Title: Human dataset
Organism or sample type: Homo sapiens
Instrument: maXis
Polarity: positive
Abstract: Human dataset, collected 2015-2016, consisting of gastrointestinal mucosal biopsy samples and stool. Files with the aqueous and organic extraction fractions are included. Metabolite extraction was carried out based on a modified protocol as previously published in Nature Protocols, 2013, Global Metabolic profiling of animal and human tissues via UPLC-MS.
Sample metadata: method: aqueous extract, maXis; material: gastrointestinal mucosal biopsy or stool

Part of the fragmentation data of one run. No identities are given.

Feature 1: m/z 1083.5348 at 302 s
Product m/z: 183.149, 199.108, 201.117, 212.100, 213.086, 216.097, 217.104, 217.138, 226.120, 240.137, 246.148, 256.134, 302.150, 303.150, 344.158, 415.234, 539.203, 585.265, 609.259, 627.271, 681.345, 847.593, 875.917, 911.465, 932.969, 975.983, 1079.342, 1083.536
Rel. Int.: 10, 15, 11, 12, 11, 30, 10, 9, 11, 10, 11, 13, 100, 44, 19, 18, 9, 10, 11, 11, 9, 9, 9, 12, 9, 9, 9, 15

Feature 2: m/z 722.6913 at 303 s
Product m/z: 101.069, 110.069, 120.079, 129.101, 155.082, 157.095, 159.117, 163.060, 181.058, 181.094, 183.147, 186.084, 188.073, 197.130, 199.109, 205.096, 211.142, 213.084, 216.097, 226.115, 244.130, 256.138, 302.149, 303.157, 327.128, 468.749, 512.283, 669.328
Rel. Int.: 17, 15, 45, 45, 17, 17, 15, 15, 17, 15, 23, 18, 17, 22, 18, 28, 21, 63, 32, 23, 15, 18, 100, 16, 16, 25, 16, 19

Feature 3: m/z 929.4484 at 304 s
Product m/z: 115.084, 129.100, 156.076, 159.091, 171.113, 199.105, 201.089, 201.123, 227.105, 229.117, 256.139, 284.138, 340.146, 358.160, 359.161, 455.213, 471.245, 526.254, 587.268, 605.277, 606.280, 693.828, 694.330, 694.836, 716.299, 750.362, 750.872, 929.449
Rel. Int.: 16, 22, 44, 18, 16, 21, 16, 65, 32, 85, 30, 28, 16, 100, 27, 21, 22, 16, 16, 19, 15, 49, 37, 22, 29, 17, 19, 46

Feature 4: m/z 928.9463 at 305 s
Product m/z: 129.103, 155.082, 156.075, 159.091, 197.128, 199.104, 201.126, 213.088, 215.140, 229.117, 256.141, 259.093, 284.138, 293.137, 311.128, 358.160, 359.165, 397.221, 439.237, 471.246, 526.269, 548.247, 605.277, 693.833, 694.336, 694.830, 733.335, 751.392
Rel. Int.: 61, 25, 25, 29, 22, 25, 44, 21, 21, 100, 29, 19, 40, 28, 20, 96, 36, 21, 20, 25, 20, 24, 49, 31, 49, 20, 18, 19

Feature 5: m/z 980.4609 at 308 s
Product m/z: 129.100, 143.117, 175.121, 258.105, 260.086, 283.175, 303.128, 328.187, 331.123, 346.137, 368.156, 374.163, 384.149, 402.160, 403.166, 487.248, 515.245, 516.244, 539.332, 614.317, 622.019, 702.390, 729.349, 842.374, 903.445, 913.429, 945.436, 959.438
Rel. Int.: 48, 26, 24, 31, 49, 87, 26, 24, 42, 25, 26, 43, 30, 100, 29, 26, 79, 27, 35, 34, 36, 35, 33, 33, 24, 27, 28, 30

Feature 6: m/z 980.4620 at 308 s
Product m/z: 129.102, 219.083, 227.105, 232.135, 241.082, 244.089, 260.086, 283.174, 284.181, 286.117, 331.121, 339.204, 384.148, 402.161, 403.164, 415.200, 487.247, 515.245, 522.306, 539.328, 540.329, 560.233, 614.305, 702.388, 703.386, 713.330, 904.445, 959.440
Rel. Int.: 34, 21, 21, 20, 20, 21, 51, 87, 39, 24, 44, 27, 34, 100, 30, 22, 55, 45, 28, 58, 44, 23, 29, 37, 33, 21, 24, 23

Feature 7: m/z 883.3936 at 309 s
Product m/z: 129.066, 129.101, 136.076, 159.091, 169.131, 185.092, 203.064, 226.117, 229.117, 231.060, 258.109, 273.072, 288.150, 297.131, 360.104, 388.096, 390.095, 445.195, 473.185, 501.182, 525.210, 572.218, 573.222, 643.253, 644.260, 661.884, 742.191, 756.336
Rel. Int.: 36, 61, 32, 32, 29, 26, 25, 33, 30, 67, 28, 27, 27, 32, 25, 73, 25, 25, 43, 100, 25, 46, 45, 98, 38, 29, 24, 31

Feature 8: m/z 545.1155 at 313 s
Product m/z: 110.069, 113.068, 129.099, 131.081, 141.065, 143.117, 157.135, 158.094, 159.077, 175.117, 181.108, 183.110, 186.087, 187.073, 201.121, 209.101, 209.141, 212.102, 233.149, 251.149, 258.107, 272.162, 286.139, 308.170, 371.191, 435.196, 536.323, 538.797
Rel. Int.: 100, 21, 28, 36, 26, 31, 25, 22, 54, 28, 19, 22, 18, 26, 20, 68, 29, 39, 20, 29, 29, 35, 46, 35, 20, 20, 21, 27

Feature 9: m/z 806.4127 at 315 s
Product m/z: 101.074, 110.074, 120.083, 129.104, 132.080, 136.077, 141.101, 155.081, 169.099, 185.131, 187.088, 187.108, 199.108, 202.085, 212.109, 213.090, 214.128, 216.115, 227.107, 244.109, 302.118, 398.215, 412.228, 414.205, 428.218, 449.222, 525.309, 527.270
Rel. Int.: 38, 41, 53, 100, 37, 50, 37, 35, 42, 43, 50, 65, 46, 45, 39, 73, 43, 51, 72, 76, 39, 36, 37, 50, 47, 41, 40, 36

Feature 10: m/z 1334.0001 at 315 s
Product m/z: 120.084, 166.089, 173.096, 195.117, 205.067, 212.102, 227.104, 231.115, 233.064, 234.065, 277.122, 278.128, 295.134, 324.161, 325.163, 356.150, 398.147, 453.204, 454.206, 485.189, 554.247, 582.248, 685.266, 686.263, 814.310, 979.386, 980.391, 1331.574
Rel. Int.: 57, 100, 15, 27, 17, 12, 12, 25, 55, 16, 98, 32, 42, 53, 12, 18, 17, 51, 13, 15, 13, 35, 36, 12, 24, 42, 30, 13

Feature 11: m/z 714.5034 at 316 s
Product m/z: 102.059, 104.057, 110.076, 120.085, 129.107, 130.110, 136.081, 149.080, 157.103, 186.131, 187.151, 195.119, 197.136, 201.131, 209.100, 214.163, 215.147, 240.144, 244.102, 260.117, 261.169, 286.114, 300.130, 304.127, 373.204, 401.183, 661.432, 661.935
Rel. Int.: 22, 31, 18, 20, 100, 12, 32, 31, 15, 24, 52, 14, 17, 20, 12, 15, 27, 15, 14, 61, 14, 13, 18, 15, 23, 13, 13, 16

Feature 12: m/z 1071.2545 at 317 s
Product m/z: 101.074, 104.057, 129.107, 149.080, 185.099, 185.136, 187.151, 200.146, 201.131, 215.146, 229.128, 243.089, 243.143, 260.116, 261.120, 298.186, 300.130, 344.196, 373.205, 374.204, 401.180, 520.278, 619.350, 790.004, 903.047, 953.087, 1017.608, 1064.643
Rel. Int.: 9, 22, 40, 21, 11, 8, 25, 10, 17, 29, 11, 18, 10, 100, 18, 9, 17, 20, 50, 11, 14, 20, 15, 9, 9, 9, 8, 8

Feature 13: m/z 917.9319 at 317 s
Product m/z: 120.085, 129.107, 136.081, 141.108, 155.088, 166.092, 169.104, 172.121, 200.148, 212.111, 215.148, 217.145, 218.148, 223.115, 226.128, 227.111, 230.122, 244.140, 245.140, 270.155, 283.151, 292.140, 297.202, 324.167, 325.200, 329.195, 618.342, 618.843
Rel. Int.: 8, 39, 20, 8, 13, 10, 12, 35, 9, 17, 9, 100, 11, 11, 11, 14, 10, 9, 25, 9, 7, 7, 11, 7, 12, 8, 12, 9

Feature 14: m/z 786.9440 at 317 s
Product m/z: 101.074, 104.056, 110.076, 120.085, 129.107, 136.081, 143.122, 155.088, 166.092, 172.121, 187.151, 199.115, 201.130, 209.102, 212.112, 215.145, 217.145, 218.145, 223.116, 226.126, 227.111, 230.122, 245.140, 258.118, 297.203, 325.200, 612.328, 641.278
Rel. Int.: 13, 11, 11, 33, 100, 52, 12, 16, 31, 45, 16, 14, 12, 11, 20, 18, 88, 12, 21, 20, 24, 14, 19, 11, 24, 12, 15, 11

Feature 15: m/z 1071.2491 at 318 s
Product m/z: 104.056, 129.107, 149.080, 187.150, 201.130, 215.147, 228.178, 229.128, 243.141, 260.115, 261.118, 261.170, 298.185, 300.132, 344.192, 373.203, 374.209, 383.169, 401.181, 443.267, 488.304, 520.280, 572.312, 619.348, 674.914, 675.413, 909.873, 1017.109
Rel. Int.: 19, 32, 31, 28, 13, 31, 8, 10, 16, 100, 14, 12, 8, 16, 17, 36, 11, 11, 22, 9, 9, 11, 9, 13, 8, 9, 10, 12

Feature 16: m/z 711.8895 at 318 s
Product m/z: 102.059, 104.057, 110.074, 120.085, 129.107, 136.080, 149.080, 155.085, 157.103, 159.096, 185.098, 186.130, 187.151, 200.145, 201.129, 203.072, 209.098, 215.147, 233.173, 240.106, 240.142, 244.101, 258.118, 260.115, 300.128, 304.126, 357.190, 373.202
Rel. Int.: 14, 11, 19, 39, 100, 37, 15, 12, 13, 14, 10, 16, 25, 10, 15, 9, 10, 18, 12, 16, 14, 13, 12, 43, 14, 10, 11, 13

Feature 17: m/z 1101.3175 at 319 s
Product m/z: 104.059, 120.083, 129.107, 136.079, 141.109, 169.104, 172.121, 173.125, 183.119, 197.139, 212.109, 215.148, 217.144, 223.114, 227.105, 230.123, 243.142, 245.138, 270.153, 325.199, 329.195, 343.209, 467.248, 469.257, 620.358, 740.414, 823.505, 950.521
Rel. Int.: 13, 16, 46, 31, 11, 16, 35, 12, 10, 12, 24, 17, 100, 10, 23, 11, 10, 30, 11, 11, 14, 12, 12, 10, 10, 11, 10, 11

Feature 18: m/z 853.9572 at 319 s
Product m/z: 102.058, 104.056, 120.085, 129.107, 136.081, 149.078, 157.101, 183.119, 186.130, 187.150, 199.112, 215.147, 229.126, 240.144, 242.158, 243.088, 243.141, 244.101, 260.115, 261.169, 300.129, 344.193, 373.200, 383.168, 401.183, 661.432, 725.953, 790.504
Rel. Int.: 24, 34, 22, 100, 27, 30, 27, 24, 21, 49, 18, 28, 22, 18, 17, 19, 20, 29, 91, 23, 24, 24, 33, 23, 18, 20, 28, 17

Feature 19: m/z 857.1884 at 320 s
Product m/z: 102.057, 104.055, 129.105, 136.077, 149.078, 185.097, 186.127, 187.148, 200.144, 201.126, 215.144, 229.122, 240.140, 243.084, 243.138, 244.097, 260.112, 261.115, 300.126, 304.123, 373.200, 383.165, 401.175, 661.419, 725.947, 789.993, 790.493, 854.528
Rel. Int.: 17, 25, 81, 24, 39, 15, 16, 67, 14, 18, 34, 15, 14, 23, 18, 16, 100, 18, 25, 15, 35, 16, 21, 19, 20, 19, 14, 21

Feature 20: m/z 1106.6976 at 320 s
Product m/z: 110.075, 120.083, 129.068, 129.105, 136.080, 159.093, 186.128, 217.139, 228.140, 233.166, 240.102, 240.138, 241.104, 245.135, 249.124, 257.205, 258.113, 292.170, 329.151, 330.156, 358.157, 372.190, 429.169, 458.198, 480.292, 608.389, 709.392, 939.137
Rel. Int.: 21, 27, 25, 100, 16, 11, 16, 15, 11, 12, 44, 14, 11, 14, 14, 19, 39, 18, 58, 11, 12, 11, 11, 18, 13, 13, 12, 11

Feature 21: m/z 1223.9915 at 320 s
Product m/z: 104.057, 129.106, 149.077, 169.134, 187.147, 215.140, 217.141, 223.115, 227.106, 243.087, 244.136, 245.131, 260.112, 261.112, 326.194, 373.196, 389.228, 411.280, 619.341, 675.414, 904.055, 909.518, 1017.095, 1017.581, 1018.098, 1018.589, 1062.623, 1064.597
Rel. Int.: 14, 15, 19, 21, 15, 26, 45, 17, 15, 14, 18, 22, 100, 20, 16, 61, 18, 16, 16, 15, 15, 17, 19, 17, 16, 25, 15, 17

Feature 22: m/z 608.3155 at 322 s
Product m/z: 110.072, 111.076, 129.105, 156.079, 173.133, 201.127, 213.092, 215.142, 231.101, 232.113, 239.116, 243.136, 253.094, 266.152, 267.112, 271.108, 302.173, 312.160, 328.128, 362.188, 439.165, 439.231, 457.174, 467.231, 493.280, 570.254, 596.278, 597.287
Rel. Int.: 64, 13, 72, 100, 15, 18, 32, 14, 23, 20, 25, 22, 21, 16, 46, 41, 14, 14, 26, 16, 27, 29, 36, 38, 18, 23, 39, 22

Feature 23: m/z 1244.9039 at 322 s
Product m/z: 110.072, 120.082, 129.103, 136.078, 159.093, 185.096, 186.087, 207.062, 240.102, 242.192, 256.134, 258.113, 259.117, 292.084, 294.075, 305.107, 329.150, 330.162, 385.292, 457.244, 458.195, 465.136, 485.240, 490.272, 536.174, 731.387, 1105.868, 1218.405
Rel. Int.: 34, 22, 78, 29, 38, 32, 21, 20, 100, 23, 34, 51, 21, 25, 22, 24, 61, 23, 27, 22, 29, 84, 29, 23, 40, 28, 21, 23

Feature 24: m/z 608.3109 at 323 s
Product m/z: 110.073, 129.105, 136.077, 156.077, 159.091, 173.129, 183.110, 195.080, 201.127, 213.087, 214.098, 215.139, 232.113, 237.138, 239.117, 243.132, 266.140, 267.113, 271.106, 280.145, 312.159, 330.167, 362.185, 366.181, 457.167, 467.225, 596.279, 597.273
Rel. Int.: 100, 90, 17, 79, 20, 27, 17, 17, 16, 20, 17, 17, 27, 20, 16, 20, 16, 31, 27, 15, 18, 16, 19, 21, 23, 20, 23, 19

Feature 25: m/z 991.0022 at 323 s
Product m/z: 110.072, 120.081, 129.103, 138.055, 143.119, 159.116, 173.130, 201.125, 218.117, 228.135, 240.136, 284.126, 314.099, 331.144, 358.175, 396.229, 414.243, 428.232, 471.258, 513.304, 593.324, 593.825, 594.324, 641.846, 691.382, 691.878, 715.390, 828.470
Rel. Int.: 29, 13, 90, 13, 17, 12, 28, 15, 12, 19, 15, 13, 15, 19, 21, 16, 19, 14, 13, 19, 100, 47, 40, 13, 23, 25, 12, 24

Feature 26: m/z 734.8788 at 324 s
Product m/z: 96.046, 101.070, 115.089, 129.103, 136.077, 155.078, 175.077, 185.092, 185.166, 186.125, 186.168, 187.143, 213.165, 215.143, 217.151, 224.105, 226.119, 227.103, 233.118, 243.133, 244.140, 284.142, 331.160, 371.196, 380.171, 459.220, 526.272, 622.026
Rel. Int.: 19, 21, 20, 100, 44, 28, 19, 26, 51, 20, 19, 21, 27, 34, 23, 21, 54, 46, 19, 65, 30, 22, 23, 24, 21, 19, 19, 26

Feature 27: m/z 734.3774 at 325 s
Product m/z: 101.069, 110.069, 120.080, 129.102, 130.105, 136.076, 155.079, 160.085, 169.094, 173.090, 183.147, 185.054, 185.091, 185.164, 186.124, 199.110, 212.105, 213.086, 213.158, 226.117, 243.135, 251.105, 264.100, 277.124, 312.160, 325.183, 327.181, 566.275
Rel. Int.: 24, 23, 59, 74, 23, 100, 39, 23, 23, 26, 23, 23, 31, 80, 24, 23, 30, 41, 47, 25, 31, 34, 23, 24, 24, 23, 23, 22

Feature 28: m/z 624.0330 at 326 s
Product m/z: 289.942, 331.953, 351.958, 393.970, 413.975, 415.970, 455.987, 475.992, 477.989, 540.005, 541.007, 558.015, 622.029, 624.033
Rel. Int.: 2, 2, 1, 4, 3, 2, 3, 4, 6, 13, 2, 4, 100, 2

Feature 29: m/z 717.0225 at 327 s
Product m/z: 101.069, 102.054, 104.053, 110.070, 120.078, 129.101, 136.075, 155.081, 159.090, 166.085, 185.093, 186.122, 200.137, 201.121, 203.069, 213.083, 215.140, 226.082, 229.114, 240.130, 260.106, 268.125, 297.164, 304.117, 340.146, 344.181, 558.283, 654.414
Rel. Int.: 25, 33, 24, 39, 70, 100, 59, 25, 25, 21, 25, 29, 27, 30, 23, 37, 30, 22, 24, 37, 40, 24, 27, 25, 22, 21, 24, 24

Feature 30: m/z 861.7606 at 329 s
Product m/z: 101.069, 104.052, 110.071, 120.080, 129.101, 136.075, 147.113, 157.094, 166.086, 167.081, 169.096, 171.113, 185.090, 201.121, 209.101, 230.113, 237.130, 238.121, 248.159, 292.076, 337.195, 338.202, 365.192, 436.230, 446.260, 465.128, 786.054, 861.762
Rel. Int.: 19, 31, 82, 63, 78, 100, 27, 24, 32, 32, 19, 18, 17, 17, 33, 20, 17, 22, 40, 28, 45, 18, 42, 34, 55, 36, 19, 97

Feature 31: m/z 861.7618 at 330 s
Product m/z: 110.071, 120.080, 121.085, 129.101, 136.074, 147.112, 166.086, 181.103, 185.090, 209.101, 216.094, 248.159, 266.125, 282.141, 305.099, 337.161, 337.196, 338.199, 365.193, 408.234, 436.230, 446.260, 447.261, 465.129, 485.238, 786.054, 786.397, 861.763
Rel. Int.: 97, 96, 23, 87, 73, 37, 29, 26, 21, 53, 30, 67, 27, 21, 25, 24, 65, 22, 59, 30, 49, 72, 25, 30, 26, 23, 21, 100

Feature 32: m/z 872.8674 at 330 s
Product m/z: 102.052, 110.070, 120.080, 129.066, 129.102, 130.063, 132.079, 136.075, 155.081, 157.059, 159.091, 169.133, 175.069, 183.115, 185.163, 186.123, 187.143, 197.128, 201.123, 213.086, 226.154, 235.143, 312.154, 581.825, 625.326, 655.350, 697.862, 819.435
Rel. Int.: 16, 11, 15, 11, 36, 17, 10, 100, 12, 17, 52, 19, 15, 11, 17, 16, 12, 17, 17, 10, 13, 12, 18, 15, 13, 10, 11, 14

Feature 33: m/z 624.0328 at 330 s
Product m/z: 269.937, 289.942, 331.954, 351.958, 393.969, 413.976, 415.971, 455.986, 475.992, 477.988, 540.005, 541.007, 558.016, 622.030, 624.032
Rel. Int.: 1, 1, 2, 1, 3, 2, 2, 2, 2, 5, 11, 1, 4, 100, 2

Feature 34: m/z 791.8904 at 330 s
Product m/z: 110.072, 120.081, 129.065, 129.100, 130.054, 136.075, 159.093, 173.126, 181.064, 187.106, 201.120, 202.123, 212.096, 226.119, 226.156, 227.104, 228.102, 229.118, 266.109, 284.139, 311.171, 358.160, 359.161, 360.174, 526.265, 622.022, 709.924, 717.399
Rel. Int.: 48, 27, 26, 100, 22, 46, 20, 19, 19, 23, 43, 18, 18, 28, 22, 19, 23, 41, 21, 25, 18, 84, 20, 21, 19, 29, 19, 19

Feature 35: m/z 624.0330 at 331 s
Product m/z: 289.942, 331.951, 351.959, 353.954, 393.970, 413.976, 415.971, 455.987, 457.984, 475.993, 477.988, 540.004, 541.005, 558.015, 622.029, 624.032
Rel. Int.: 2, 2, 2, 1, 4, 2, 2, 3, 1, 3, 5, 13, 1, 4, 100, 2

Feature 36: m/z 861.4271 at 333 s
Product m/z: 101.071, 104.052, 110.071, 120.080, 129.102, 131.079, 136.075, 157.096, 159.090, 166.085, 173.093, 201.124, 202.119, 212.103, 226.117, 229.122, 235.055, 242.185, 248.160, 256.129, 260.103, 283.143, 337.196, 365.191, 374.197, 436.226, 446.254, 465.128
Rel. Int.: 21, 34, 48, 100, 93, 20, 53, 15, 15, 25, 14, 15, 15, 18, 27, 16, 17, 17, 18, 27, 15, 15, 23, 24, 17, 14, 15, 26

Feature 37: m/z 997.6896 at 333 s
Product m/z: 101.070, 110.069, 120.080, 127.090, 129.102, 136.075, 137.076, 155.044, 155.117, 169.096, 169.133, 173.128, 185.087, 186.124, 187.106, 201.126, 226.145, 227.097, 232.081, 243.134, 286.141, 301.157, 329.148, 417.134, 540.783, 593.312, 596.742, 827.929
Rel. Int.: 18, 30, 31, 25, 100, 43, 22, 20, 19, 18, 21, 22, 20, 19, 18, 24, 19, 21, 19, 22, 23, 22, 23, 21, 19, 30, 19, 21

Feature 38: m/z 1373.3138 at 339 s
Product m/z: 120.078, 130.049, 147.077, 185.125, 204.082, 260.160, 261.161, 313.165, 314.178, 332.199, 340.160, 341.141, 372.190, 389.205, 461.230, 502.284, 574.315, 658.390, 687.402, 741.331, 799.312, 886.466, 1033.519, 1051.468, 1051.509, 1051.994, 1053.040, 1362.642
Rel. Int.: 22, 25, 51, 28, 23, 100, 22, 22, 36, 33, 23, 22, 21, 21, 22, 23, 32, 30, 23, 35, 29, 26, 21, 22, 24, 56, 24, 25

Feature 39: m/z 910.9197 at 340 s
Product m/z: 110.073, 120.080, 129.065, 129.100, 136.075, 145.059, 159.091, 172.057, 186.128, 200.106, 204.128, 213.088, 217.082, 223.157, 226.156, 229.115, 243.138, 300.158, 329.204, 344.112, 429.172, 514.264, 543.225, 589.342, 664.847, 811.349, 825.477, 843.471
Rel. Int.: 40, 33, 40, 100, 58, 21, 35, 22, 23, 24, 24, 41, 24, 26, 24, 25, 32, 23, 23, 22, 23, 27, 44, 25, 23, 22, 22, 23

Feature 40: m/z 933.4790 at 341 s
Product m/z: 120.081, 129.101, 136.074, 155.082, 169.098, 171.113, 173.127, 185.089, 187.106, 187.140, 189.081, 201.089, 201.122, 204.109, 213.087, 230.152, 231.091, 235.108, 284.128, 298.139, 305.095, 312.150, 317.154, 376.190, 465.127, 467.227, 650.413, 822.400
Rel. Int.: 50, 98, 100, 19, 17, 21, 26, 17, 19, 21, 18, 16, 24, 17, 21, 38, 17, 17, 17, 21, 22, 17, 17, 21, 28, 20, 19, 17

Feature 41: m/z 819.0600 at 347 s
Product m/z: 103.053, 110.074, 120.080, 129.102, 136.077, 159.091, 167.077, 169.130, 171.112, 183.150, 185.091, 199.106, 207.112, 226.118, 227.102, 235.108, 243.107, 299.108, 315.164, 318.167, 319.166, 337.196, 365.189, 395.163, 436.228, 485.262, 486.255, 614.323
Rel. Int.: 27, 23, 44, 100, 24, 49, 19, 19, 28, 31, 25, 35, 28, 19, 19, 21, 26, 19, 23, 29, 23, 26, 34, 22, 30, 20, 20, 24

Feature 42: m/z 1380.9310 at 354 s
Product m/z: 141.105, 147.076, 168.064, 169.094, 173.131, 204.084, 227.102, 228.101, 256.125, 260.162, 261.160, 274.138, 342.124, 427.213, 467.244, 485.274, 497.277, 532.178, 658.390, 870.349, 1051.986, 1052.466, 1112.585, 1153.639, 1154.103, 1325.210, 1335.575, 1343.337
Rel. Int.: 22, 73, 27, 36, 29, 30, 26, 28, 30, 100, 41, 59, 22, 31, 24, 22, 21, 31, 23, 23, 47, 29, 21, 26, 21, 21, 22, 24

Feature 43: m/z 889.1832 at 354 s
Product m/z: 110.069, 120.078, 129.100, 130.107, 141.100, 144.066, 186.086, 186.121, 199.108, 201.087, 201.120, 215.104, 217.088, 226.115, 226.153, 242.156, 249.127, 270.116, 283.137, 297.153, 311.177, 326.150, 381.210, 419.224, 577.286, 732.420, 790.408, 811.934
Rel. Int.: 35, 54, 100, 24, 24, 37, 34, 30, 29, 23, 22, 27, 28, 30, 23, 22, 23, 23, 23, 24, 25, 24, 26, 23, 24, 24, 22, 24

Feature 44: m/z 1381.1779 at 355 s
Product m/z: 129.102, 130.048, 147.077, 169.094, 173.125, 201.121, 204.085, 212.107, 260.160, 261.157, 268.167, 272.160, 274.137, 287.133, 342.127, 389.198, 396.224, 414.232, 455.209, 467.264, 502.283, 658.390, 1045.580, 1051.469, 1051.518, 1051.977, 1052.493, 1354.134
Rel. Int.: 32, 31, 38, 38, 25, 35, 40, 29, 100, 32, 23, 43, 38, 28, 41, 49, 23, 30, 38, 23, 28, 51, 33, 28, 28, 27, 30, 23

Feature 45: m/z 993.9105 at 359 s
Product m/z: 120.079, 121.085, 127.086, 129.102, 148.059, 155.080, 159.091, 169.063, 169.096, 171.109, 186.083, 199.104, 201.121, 212.102, 214.117, 216.101, 226.115, 226.152, 261.144, 280.163, 295.143, 298.177, 394.205, 445.241, 493.271, 495.264, 511.284, 707.334
Rel. Int.: 93, 24, 24, 100, 38, 28, 55, 22, 22, 32, 27, 27, 27, 31, 25, 28, 27, 38, 43, 22, 27, 28, 24, 24, 23, 21, 22, 26

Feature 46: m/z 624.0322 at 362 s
Product m/z: 331.952, 351.959, 393.969, 413.974, 415.972, 455.986, 475.992, 477.988, 540.005, 541.006, 558.015, 622.029, 624.032
Rel. Int.: 1, 1, 3, 2, 2, 3, 3, 5, 12, 2, 4, 100, 2

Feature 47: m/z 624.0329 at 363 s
Product m/z: 289.942, 331.953, 351.959, 393.969, 413.976, 415.971, 455.986, 457.982, 475.993, 477.989, 540.005, 541.006, 558.015, 622.029, 624.034
Rel. Int.: 1, 2, 2, 4, 3, 2, 3, 1, 3, 5, 12, 2, 4, 100, 2

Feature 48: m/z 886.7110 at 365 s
Product m/z: 110.070, 120.079, 129.101, 136.074, 157.134, 159.091, 168.065, 169.097, 173.129, 185.091, 199.178, 204.087, 211.144, 213.086, 226.117, 226.154, 227.173, 228.176, 230.119, 242.113, 256.149, 263.138, 284.131, 326.245, 358.163, 415.229, 425.308, 471.332
Rel. Int.: 21, 53, 79, 34, 21, 29, 20, 24, 27, 26, 64, 31, 19, 25, 27, 40, 100, 27, 21, 20, 25, 29, 25, 64, 21, 28, 38, 27

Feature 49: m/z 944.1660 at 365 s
Product m/z: 102.053, 104.051, 110.070, 120.080, 129.102, 136.075, 148.060, 155.082, 159.090, 171.112, 173.127, 181.096, 185.126, 186.087, 191.079, 199.107, 201.122, 212.100, 217.095, 226.114, 226.152, 229.119, 256.127, 261.144, 267.147, 295.139, 410.167, 707.337
Rel. Int.: 21, 13, 23, 76, 100, 20, 22, 14, 17, 42, 15, 21, 17, 20, 14, 20, 19, 28, 17, 16, 18, 15, 13, 28, 27, 34, 26, 18

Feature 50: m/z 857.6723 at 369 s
Product m/z: 110.070, 120.080, 129.101, 136.075, 138.053, 148.061, 159.091, 161.036, 169.096, 177.103, 183.146, 186.087, 186.129, 199.105, 201.124, 203.065, 204.085, 212.100, 213.083, 215.140, 226.120, 227.100, 229.115, 240.136, 256.129, 295.138, 622.029, 846.466
Rel. Int.: 27, 100, 98, 47, 27, 15, 36, 15, 16, 15, 15, 19, 20, 17, 21, 17, 17, 23, 18, 17, 17, 21, 16, 18, 16, 19, 18, 15

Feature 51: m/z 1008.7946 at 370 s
Product m/z: 120.079, 129.102, 130.049, 136.074, 147.076, 155.082, 167.082, 197.128, 199.108, 201.087, 209.095, 212.100, 215.136, 227.102, 230.074, 233.164, 243.132, 260.158, 283.148, 323.130, 340.161, 341.153, 342.128, 343.130, 453.162, 455.210, 570.244, 658.387
Rel. Int.: 41, 65, 35, 29, 78, 25, 22, 22, 23, 21, 22, 45, 20, 22, 27, 28, 31, 72, 26, 23, 24, 27, 100, 23, 26, 23, 20, 26
